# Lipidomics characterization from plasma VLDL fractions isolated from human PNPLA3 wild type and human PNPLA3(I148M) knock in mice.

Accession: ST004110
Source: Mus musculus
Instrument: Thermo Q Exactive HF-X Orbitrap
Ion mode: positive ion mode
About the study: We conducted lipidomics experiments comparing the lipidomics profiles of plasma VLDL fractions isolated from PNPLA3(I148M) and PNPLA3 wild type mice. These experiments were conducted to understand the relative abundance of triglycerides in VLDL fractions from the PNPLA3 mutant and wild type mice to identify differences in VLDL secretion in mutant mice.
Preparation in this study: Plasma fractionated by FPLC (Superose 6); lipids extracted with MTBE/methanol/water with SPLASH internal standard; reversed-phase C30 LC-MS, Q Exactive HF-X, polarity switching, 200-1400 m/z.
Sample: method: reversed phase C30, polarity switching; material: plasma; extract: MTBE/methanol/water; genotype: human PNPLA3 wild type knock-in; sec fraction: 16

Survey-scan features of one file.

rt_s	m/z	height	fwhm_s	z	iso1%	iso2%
1271	896.8412	9.9e5	5	-	-	-
1272	829.7990	3.0e8	5	1	54	17
1272	828.7930	1.7e7	6	-	-	-
1272	570.5469	5.1e6	5	1	36	-
1272	207.4512	2.5e6	5	2	13	-
1272	207.4449	2.5e6	5	2	19	-
1272	856.8094	1.9e6	5	1	52	-
1272	872.8414	1.9e6	5	1	43	-
1272	523.4718	1.8e6	5	1	36	-
1272	850.7280	1.4e6	6	1	53	24
1272	882.8258	1.4e6	5	1	61	-
1272	207.6958	1.4e6	6	-	-	-
1272	986.9088	1.3e6	5	1	48	-
1272	207.7020	1.3e6	5	-	-	-
1272	871.8452	1.2e6	5	-	-	-
1272	899.8318	9.5e5	5	-	-	-
1272	884.8359	8.8e5	5	-	-	-
1272	664.4575	6.1e5	11	-	-	-
1272	277.2382	5.7e5	5	-	-	-
1273	853.7261	3.2e6	5	1	47	18
1273	833.7468	9.2e5	4	-	-	-
1273	827.7862	7.9e5	4	-	-	-
1273	936.8016	7.4e5	5	-	-	-
1273	281.1355	5.6e5	358	-	-	-
1274	410.3477	2.0e6	470	-	-	-
1274	893.7915	8.8e5	7	-	-	-
1274	790.6862	7.8e5	69	-	-	-
1274	921.7304	7.2e5	3	1	62	-
1275	900.8012	1.5e8	6	1	65	22
1275	971.8389	9.2e6	6	1	79	27
1275	822.7550	8.4e6	7	1	57	15
1275	905.7571	5.4e6	7	1	71	20
1275	225.1953	1.4e6	6	-	-	-
1275	225.2023	1.3e6	5	-	-	-
1275	225.4462	9.5e5	6	-	-	-
1275	225.4528	9.2e5	7	-	-	-
1275	967.8422	8.4e5	6	1	94	-
1275	408.3684	6.2e5	480	-	-	-
1276	681.6510	5.0e6	330	1	47	13
1276	984.8786	1.7e6	19	-	-	-
